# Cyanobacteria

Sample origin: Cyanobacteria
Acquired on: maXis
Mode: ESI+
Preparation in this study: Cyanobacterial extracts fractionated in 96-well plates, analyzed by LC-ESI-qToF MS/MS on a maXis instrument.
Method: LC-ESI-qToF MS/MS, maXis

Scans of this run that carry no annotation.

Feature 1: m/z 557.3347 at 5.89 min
strong (>30%): 557.3281
medium (5-30%): 187.0602 259.0720 285.1374 287.1372 288.9173 333.1564 435.3600 485.0678 487.2789 494.1930 509.3916 518.2659 531.2691 531.7784 532.9174 542.7861 554.9280

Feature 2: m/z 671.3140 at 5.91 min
strong (>30%): 593.2759 594.2766 653.2943 671.3055
medium (5-30%): 462.2177 479.2440 493.2254 494.2185 502.2159 507.2354 512.2388 521.2147 583.2926 595.2802 621.2670 622.2707 639.2864 654.3027

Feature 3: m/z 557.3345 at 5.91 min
strong (>30%): 557.3284
medium (5-30%): 249.0014 399.2274 427.2047 510.2946
weak (<5%): 156.0363 242.0841 257.1033 277.1745 315.8618 359.1055 373.2391 397.2969 456.1762 481.2613 492.8044 501.3038 555.3945

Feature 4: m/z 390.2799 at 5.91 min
strong (>30%): 354.2961 390.2758
medium (5-30%): 95.0850 102.0909 117.9541 189.0854 200.9948 203.0854 237.0688 238.0996 252.0699 265.1437 339.0125 345.1601 354.3390 355.3059 369.3613 377.7241

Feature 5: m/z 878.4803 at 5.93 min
strong (>30%): 878.4708
medium (5-30%): 609.2756 690.3487 724.3303 725.3325 806.4676 807.4668 876.4806
weak (<5%): 410.1419 428.1543 513.3013 514.2979 553.2468 575.2794 726.3499 727.3639 808.4771 844.4910

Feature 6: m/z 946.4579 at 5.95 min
strong (>30%): 942.5103 944.4498 946.4581
medium (5-30%): 563.2853 564.2872 596.2740 678.3448 679.3615 706.4127 717.4245 729.3730 829.3864 832.4863 864.4560 865.4634 898.4791 943.5013 943.9835

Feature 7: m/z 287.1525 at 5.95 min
strong (>30%): 265.1360
medium (5-30%): 107.0020 122.1015 130.9994 147.0298 149.0141 156.0370 158.9613 158.9964 191.0156 193.1107 203.0203 220.1147 238.2256 266.1392 271.2094 274.1449 287.1558

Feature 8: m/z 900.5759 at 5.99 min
strong (>30%): 898.4518 900.5627
medium (5-30%): 165.0434 204.0737 272.0852 396.2979 437.1932 439.2890 463.2926 513.2919 527.3403 607.3128 656.3480 783.3997 810.6000 813.3791 896.4887 897.4730

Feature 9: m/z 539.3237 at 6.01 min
strong (>30%): 539.3164
medium (5-30%): 321.1505 386.1879 428.7367 502.2035 537.3403
weak (<5%): 166.8637 225.1630 257.9911 335.1862 356.1355 364.9942 378.2036 420.2028 498.4891 506.1931 513.2885 530.3238

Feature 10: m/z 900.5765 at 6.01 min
strong (>30%): 900.5632
medium (5-30%): 460.2846 461.2852 514.3045 539.3158 898.4604
weak (<5%): 147.0693 307.1987 325.2511 336.1527 602.3016 607.3005 660.1977 675.3133 755.4096 896.4532 897.4879 897.5487

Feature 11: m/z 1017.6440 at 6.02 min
strong (>30%): 513.3025 527.3172
medium (5-30%): 514.3026 515.3060 528.3226
weak (<5%): 406.2729 444.2081 455.1010 515.3649 523.8033 527.2233 529.3242 532.3103 580.8607 623.2787 665.4602 770.4672 1015.5140

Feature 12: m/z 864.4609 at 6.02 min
strong (>30%): 218.1228 294.1879 363.1788 375.1326 444.1661 488.1907 513.2946 528.3223 597.2593 608.3021 635.2313 662.7213 666.3333 712.3360 713.3406 761.4468 776.1681 860.5441

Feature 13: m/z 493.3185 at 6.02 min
strong (>30%): 219.2108 311.2564 329.2659
medium (5-30%): 95.0830 123.1172 135.1138 149.1280 151.1474 237.2203 238.2235 253.2402 255.2277 271.8125 312.2607 330.2711 354.8784 465.2626 474.3247

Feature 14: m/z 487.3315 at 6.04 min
strong (>30%): 325.2718 487.3253
medium (5-30%): 97.0264 121.0988 233.2251 251.2358 326.2759 353.2704 354.2788 451.3028 469.3159 470.3186
weak (<5%): 127.0374 145.0505 159.0640 311.2574 367.2892 433.2895

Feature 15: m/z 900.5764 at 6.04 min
strong (>30%): 900.5643
medium (5-30%): 460.2780 898.4523
weak (<5%): 116.0658 270.1089 315.0378 336.1745 357.1842 399.1594 420.2150 460.2078 461.2719 462.2708 568.8970 569.1344 570.2651 896.4816 897.4695

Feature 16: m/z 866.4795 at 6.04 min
strong (>30%): 866.4706
medium (5-30%): 597.2682 598.2693 710.3088 712.3290 713.3387 714.3353 864.4513
weak (<5%): 128.1081 144.0079 345.1228 397.3125 470.2051 595.2271 693.3593 761.4516 762.4546 862.4869

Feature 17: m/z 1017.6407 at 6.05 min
strong (>30%): 513.3022 527.3163
medium (5-30%): 514.3051 515.3091 528.3174 529.3247
weak (<5%): 263.2383 355.2867 514.3808 517.3004 517.8049 524.3109 525.3669 769.4670

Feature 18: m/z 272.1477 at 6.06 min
strong (>30%): 272.1446
medium (5-30%): 131.0009 147.0287 149.0108 156.0341 217.0357 244.1090 251.1183
weak (<5%): 105.0203 157.0373 158.9949 191.0208 219.0134 235.0412 237.1033 252.1330 254.2436 263.1316

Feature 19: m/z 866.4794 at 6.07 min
strong (>30%): 866.4698
medium (5-30%): 597.2670 712.3359 864.4554
weak (<5%): 135.0840 355.1635 416.1562 417.1556 454.2290 470.1723 527.3181 575.2888 598.2723 599.2783 713.3370 714.3308 761.4524 762.4427

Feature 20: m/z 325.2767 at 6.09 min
strong (>30%): 325.2726
medium (5-30%): 109.0998 155.1053 209.1879 227.0307 233.2215 235.2000 251.2441 272.1431
weak (<5%): 107.0823 136.1271 155.9692 189.1566 240.2238 265.0367 307.1906 309.8174 315.7344

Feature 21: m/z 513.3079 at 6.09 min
strong (>30%): 513.3005
medium (5-30%): 511.2843
weak (<5%): 131.0047 165.0383 203.0287 238.1088 251.1227 263.2298 293.0695 293.2194 337.2758 356.8423 367.2299 425.2323 426.2672 431.1837 477.1918 477.7876

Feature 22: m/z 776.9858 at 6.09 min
strong (>30%): 524.3105 524.8115
medium (5-30%): 272.1438 443.2796 525.3174 525.8088 526.3055
weak (<5%): 325.2747 390.1923 443.7800 444.2896 527.3176 543.2880

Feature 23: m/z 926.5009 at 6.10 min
strong (>30%): 922.0107 926.4885
medium (5-30%): 412.2121 527.3193 535.2906 593.2961 665.3399 747.4201 750.4185 763.4620 777.4281 816.4755 832.4910 833.4858 835.4834 856.5247 882.4525 923.0177

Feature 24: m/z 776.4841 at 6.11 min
strong (>30%): 524.3081 524.8092
medium (5-30%): 272.1399 353.1711 443.2875 443.7860 525.3129 543.2766 776.4781
weak (<5%): 159.0104 210.1170 229.1468 325.2715 390.1801 445.7743 525.8106 526.3080 527.2795

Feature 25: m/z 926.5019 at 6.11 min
strong (>30%): 389.2371 423.2112 426.2342 509.2886 580.3022 593.2976 606.3460 670.4141 722.3793 790.4518 816.4852 819.4664 832.4858 833.5015 856.5556 857.5370 922.0038 923.0229

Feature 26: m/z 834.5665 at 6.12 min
strong (>30%): 196.1331 327.2294 426.2993 555.3743 593.2708 682.3227 834.5660
medium (5-30%): 214.1408 280.1872 299.2290 393.2654 413.1758 444.1990 484.1979 571.2939 594.2784 606.4059 705.4748

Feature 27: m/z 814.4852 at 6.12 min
strong (>30%): 156.0998 359.1390 814.4767
medium (5-30%): 100.1124 128.1055 182.0642 182.1141 213.1588 217.1575 270.2028 331.1461 361.1352 371.2882 389.1534 444.1924 456.3380 513.2745 812.4630

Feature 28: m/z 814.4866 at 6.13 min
strong (>30%): 156.1019 444.1967 812.4663 814.4808
medium (5-30%): 128.1037 217.1663 244.1834 331.1468 359.1415 371.2899 372.2915 430.1800 467.2767 513.2836 543.2706 571.2950 581.3280 598.3231

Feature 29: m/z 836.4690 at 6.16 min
strong (>30%): 836.4606
medium (5-30%): 593.2769 594.2746 682.3238 834.4528
weak (<5%): 196.1322 359.1456 413.1749 444.1918 445.1909 466.1816 555.3708 571.2969 572.2917 607.4179 683.3159 705.4771 834.5508

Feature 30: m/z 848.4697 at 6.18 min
strong (>30%): 848.4595
medium (5-30%): 579.2579 694.3251 695.3286
weak (<5%): 331.1446 336.2004 399.2196 412.1779 448.1879 513.3110 581.2673 597.2672 696.3202 768.7235 844.4710 845.4910 846.3317 846.4755

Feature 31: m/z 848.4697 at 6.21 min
strong (>30%): 694.3229 848.4602
medium (5-30%): 579.2546 695.3267
weak (<5%): 136.0831 175.1111 235.1026 390.1412 448.1923 452.1551 470.1750 580.2641 597.2667 696.3208 697.3209 844.4760 845.4890 846.5259

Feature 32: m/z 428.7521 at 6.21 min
strong (>30%): 121.0633 182.0630 397.3026 419.7409 426.2343 428.7466
medium (5-30%): 100.1077 161.0611 243.1690 270.2061 360.7170 364.2245 378.2246 378.7167 397.2227 398.3056 414.7525 415.2501

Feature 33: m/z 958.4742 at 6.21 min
strong (>30%): 958.4657
medium (5-30%): 203.2048 356.6584 396.1861 422.2746 527.3192 528.3247 577.2977 578.3137 592.2472 633.2073 692.3573 732.4400 740.3068 844.4092 846.5196 847.4999 878.4579

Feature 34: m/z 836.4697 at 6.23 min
strong (>30%): 593.2779 836.4609
medium (5-30%): 412.1659 594.2797 682.3255 683.3267 834.4453
weak (<5%): 359.1405 399.1339 444.1945 445.1994 484.1844 485.1834 537.2492 571.2955 595.2749 680.3086 684.3288

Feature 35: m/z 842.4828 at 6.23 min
strong (>30%): 359.1406 838.4630 842.4762
medium (5-30%): 116.0679 137.1323 182.0631 270.2055 331.1467 360.1425 442.1778 443.1825 460.1902 579.2593 594.2812 684.3406 694.3198 839.4624 840.4620

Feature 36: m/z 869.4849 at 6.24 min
strong (>30%): 527.3192 711.3250 865.4629 866.4610 867.4565 869.4749
medium (5-30%): 157.0151 158.9891 169.0411 272.1447 275.0375 305.1446 407.2734 506.2927 511.2985 568.2573 710.3005 712.3359

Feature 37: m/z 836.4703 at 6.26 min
strong (>30%): 836.4615
medium (5-30%): 593.2758 682.3228 834.4445
weak (<5%): 359.1416 399.1326 412.1646 444.1937 445.1934 537.2468 571.2954 594.2780 595.2751 611.2831 680.3075 681.3120 683.3256 684.3226

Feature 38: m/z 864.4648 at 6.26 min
strong (>30%): 710.3183 864.4533
medium (5-30%): 527.3204 613.2604 711.3192 712.3264 862.4879
weak (<5%): 173.0103 358.1897 370.6516 379.1102 478.2534 528.3217 567.1425 567.2631 580.3481 713.3106 860.5244

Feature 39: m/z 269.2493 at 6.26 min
strong (>30%): 130.9989 156.0325 200.1238 244.1113 251.1196
medium (5-30%): 101.0286 141.0332 147.0294 158.9966 163.1472 190.8933 192.0308 201.0075 217.0302 230.1010 237.1116 251.2431 263.1317

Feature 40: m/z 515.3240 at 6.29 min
strong (>30%): 513.3036 515.3180
medium (5-30%): 147.0287 233.0319 432.2302
weak (<5%): 143.0281 146.0791 203.0515 272.1378 293.0503 309.2304 312.0672 331.2239 395.2883 402.1958 435.2967 487.3323 497.7834

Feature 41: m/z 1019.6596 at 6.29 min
strong (>30%): 515.3176 527.3181
medium (5-30%): 513.3027 514.3073 516.3217 518.3089 524.3091 528.3212 529.3238
weak (<5%): 517.3057 524.8112 530.3225 740.2971

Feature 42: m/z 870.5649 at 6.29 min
strong (>30%): 870.5559
medium (5-30%): 460.2773
weak (<5%): 101.1146 325.2059 326.2020 363.1717 371.1500 433.2608 434.2684 461.2715 462.3048 478.2909 527.3205 712.3300 866.4661 867.4667 867.5540 868.5344

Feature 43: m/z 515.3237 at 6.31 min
strong (>30%): 513.3041 515.3165
medium (5-30%): 156.0353 293.0548
weak (<5%): 130.9957 147.0295 158.9954 185.0469 237.0262 260.0834 275.0455 295.2136 303.1722 307.1900 309.2310 339.2585 404.2103 409.1553

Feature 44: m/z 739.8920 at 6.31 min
strong (>30%): 363.6700 487.7183 488.2207 488.7136
medium (5-30%): 311.2452 343.1298 354.6655 354.7704 364.1715 376.6808 425.2321 430.1804 430.6873 456.2195 489.2205 491.2297 496.2086 692.3652

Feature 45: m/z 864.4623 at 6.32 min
strong (>30%): 210.1490 460.2773 527.3228 862.4923 864.4516
medium (5-30%): 199.0274 371.1597 433.1911 433.2767 515.3156 567.2606 593.2916 594.2787 641.3220 710.3263 711.3420 719.4897 860.4946

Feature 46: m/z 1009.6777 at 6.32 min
strong (>30%): 251.2354 343.2822 513.3041 515.3183 516.3193
medium (5-30%): 233.2318 234.2251 325.1115 325.2750 328.1477 344.2870 488.2198 505.3384 507.7378 514.3013 517.3012 527.3169 528.3376

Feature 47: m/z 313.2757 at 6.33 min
strong (>30%): 313.2726
medium (5-30%): 112.0865 130.9961 145.1351 220.1027 235.1388 237.1135 237.2218 239.2494 244.1134 257.2484 265.1373 267.0949 272.1439 273.1366 275.1485 310.0519 311.2557

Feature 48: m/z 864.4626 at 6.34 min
strong (>30%): 862.4873 864.4543
medium (5-30%): 210.1470 210.1807 373.1638 433.2674 460.2763 507.2863 514.3082 515.3191 516.3175 527.3165 565.2523 710.3196 711.3099 712.3309 748.4456 861.4797

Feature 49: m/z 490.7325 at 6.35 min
strong (>30%): 487.7183 488.2193
medium (5-30%): 135.1184 182.1147 219.2154 237.2192 311.2556 313.2706 329.2664 363.6670 364.1726 401.1718 419.1724 424.1828 480.7197 488.3279 488.7177 489.2142

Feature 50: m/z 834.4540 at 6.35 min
strong (>30%): 834.4429
medium (5-30%): 593.2761 680.3070 681.3079 682.3146 683.3137
weak (<5%): 109.1059 309.1588 444.1955 515.3179 537.2505 583.2529 584.2587 594.2745 606.4125 705.4754 706.4817 832.4230

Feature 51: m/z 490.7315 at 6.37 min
strong (>30%): 182.1161 329.2673 487.7155 488.2188 488.7166
medium (5-30%): 237.2186 311.2569 313.2722 354.6664 355.1683 401.1665 419.1739 424.1757 425.2292 431.1903 439.1888 442.1976 489.2147

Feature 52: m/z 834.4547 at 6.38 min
strong (>30%): 834.4443
medium (5-30%): 680.3101 681.3103
weak (<5%): 322.1717 381.1980 439.7271 484.1840 537.2491 565.2446 583.2568 584.2534 591.2655 593.2786 682.3106 683.3184 684.3207 830.4794 831.4843

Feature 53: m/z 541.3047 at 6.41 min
strong (>30%): 541.2971
medium (5-30%): 177.1263 237.2151 314.0922 316.1414 331.0490 353.1262 386.2413 388.3034 464.7137 467.2444 479.2028 487.7195 504.2208 506.2280 507.5050 538.2419 539.3141

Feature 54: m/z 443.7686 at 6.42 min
strong (>30%): 443.7632
medium (5-30%): 147.1129 164.1039 165.0921 168.1390 258.9930 265.1211 267.1440 276.1285 337.1426 356.1848 365.1504 380.1768 398.1982 408.2282 419.1746 441.2643 442.2603

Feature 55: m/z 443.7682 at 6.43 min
strong (>30%): 443.7632
medium (5-30%): 408.2262 442.2502
weak (<5%): 214.1989 248.1306 383.1531 393.2744 401.1619 408.1730 409.2260 410.2188 412.1531 419.1703 419.7137 429.7838 436.2614 436.7835 441.2626

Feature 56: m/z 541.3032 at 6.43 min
strong (>30%): 541.2960
medium (5-30%): 109.1019 153.0745 201.0060 214.0853 241.2208 312.1444 319.1671 388.2522 446.2957 459.2890 488.7258 488.7654 498.4916 503.1887 503.3583 507.2375 507.4930

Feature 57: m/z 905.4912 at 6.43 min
strong (>30%): 150.0898 428.2202 577.3006 578.2987 692.3571 731.4030 846.4946
medium (5-30%): 133.8608 342.1751 356.6731 363.6913 415.2930 515.3039 516.2682 574.7468 623.2742 693.3655 849.4636

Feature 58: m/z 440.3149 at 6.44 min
strong (>30%): 193.1604 196.0898 229.1167 230.0486 249.1490 276.1317 315.1935 317.1577 331.1647 334.6546 336.1783 337.6798 342.2193 345.1305 371.1649 374.6743 378.7110 438.7468

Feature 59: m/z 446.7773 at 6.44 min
strong (>30%): 443.7639 444.2637
medium (5-30%): 197.1364 209.1229 248.1290 283.0941 321.1971 322.1109 340.2092 355.1974 398.1997 401.1731 408.2335 419.2408 424.1755 444.7674 444.9309 445.2619

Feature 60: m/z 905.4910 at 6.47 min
strong (>30%): 905.4847
medium (5-30%): 182.1278 235.1543 260.0735 317.1896 444.2671 450.1978 515.3174 577.2977 578.3016 692.3602 732.4255 846.5080 847.4864 848.4999 890.4783 901.4623 903.5504

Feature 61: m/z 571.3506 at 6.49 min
strong (>30%): 571.3439
medium (5-30%): 156.0340 199.0723 293.0578 301.1006 305.1793 329.2771 341.2520 344.1332 354.1332 391.2979 398.8739 464.2564 500.2646 512.8053 516.3427 529.2573 557.6650

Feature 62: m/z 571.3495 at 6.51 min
strong (>30%): 571.3423
medium (5-30%): 172.1240 258.2698 288.1602 311.1888 312.9540 367.1960 377.7012 389.1787 393.2221 452.2318 453.2821 512.3042 515.3139 516.3234 522.4614 544.7960 568.4520

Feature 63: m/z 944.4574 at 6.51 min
strong (>30%): 944.4454
medium (5-30%): 299.0779 326.2144 433.3236 443.7635 444.2660 452.2548 463.2621 515.3134 634.3148 663.2111 678.3443 679.3391 865.4519 871.5547 872.5612 941.5046 942.4787

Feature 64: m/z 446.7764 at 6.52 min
strong (>30%): 443.7645 444.2657 444.7677
medium (5-30%): 100.1101 106.0852 241.1253 320.1786 340.2025 342.1981 365.1454 374.2574 392.1932 412.1567 414.1530 437.2727 444.1778 445.2672 446.7786

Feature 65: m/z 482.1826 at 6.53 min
strong (>30%): 372.2478 444.2030 446.2000
medium (5-30%): 195.0824 289.0123 357.6666 373.2516 408.2274 410.2179 424.9539 445.2045 447.2026 448.1850 449.2130 480.1809 482.1764
weak (<5%): 197.0863 347.6573

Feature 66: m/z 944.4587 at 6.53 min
strong (>30%): 446.1996 482.1765 484.1712 678.3427 679.3416 944.4489
medium (5-30%): 372.2549 410.2188 443.7812 447.2009 452.2404 480.1736 493.2602 515.3154 527.3090 832.4805 940.5051 942.4991

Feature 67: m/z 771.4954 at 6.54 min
strong (>30%): 771.4875
medium (5-30%): 125.1131 156.0315 279.1533 315.1471 324.1292 333.0404 403.1626 503.2786 511.3241 512.2889 512.8149 515.3173 516.3197 521.3121 524.3329 526.3060 768.3030

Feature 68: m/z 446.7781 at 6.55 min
strong (>30%): 374.2654 375.2706 410.2421 444.1760
medium (5-30%): 193.0528 345.9708 370.7401 390.1938 411.2383 412.2389 413.2251 414.1468 416.1468 419.1745 424.1856 443.7632 444.2613 445.2736

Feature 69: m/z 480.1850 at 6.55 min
strong (>30%): 444.2046 446.2007 480.1788
medium (5-30%): 372.2513 408.2263 441.7838 445.2056 447.2050 448.1960
weak (<5%): 373.2545 410.2233 442.2881

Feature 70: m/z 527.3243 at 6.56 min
strong (>30%): 527.3185
medium (5-30%): 525.3182
weak (<5%): 231.9122 237.0322 271.1309 330.2566 331.2267 352.2817 353.6952 384.1535 398.0991 420.2117 429.1903 454.2106 489.1533 495.8406 522.4340 525.8189

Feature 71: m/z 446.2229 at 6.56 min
strong (>30%): 374.2645 410.2410 412.2369
medium (5-30%): 117.0890 235.0721 340.2306 365.1478 366.1479 375.2690 411.2460 414.1494 443.2764 443.7638 444.1830 444.2621
weak (<5%): 100.1125 376.1739 443.8272

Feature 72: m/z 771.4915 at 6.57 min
strong (>30%): 771.4892
medium (5-30%): 182.0608 238.1029 240.2452 265.2574 288.1534 445.2918 446.2167 447.2194 448.2108 479.3338 494.2463 515.3251 524.3009 657.6545 674.2908 711.3471 768.4175

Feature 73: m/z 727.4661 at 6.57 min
strong (>30%): 727.4602
medium (5-30%): 236.1414 374.2619 375.2735 393.1506 441.7899 446.2195 447.2198 447.7859 448.2338 464.2551 476.7532 480.2275 585.0858 615.2117
weak (<5%): 448.7762 457.7467 676.3339

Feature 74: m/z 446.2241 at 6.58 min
strong (>30%): 374.2662 410.2426 446.2204
medium (5-30%): 375.2693 411.2457 412.2395 443.7612
weak (<5%): 376.2709 413.2427 444.2659
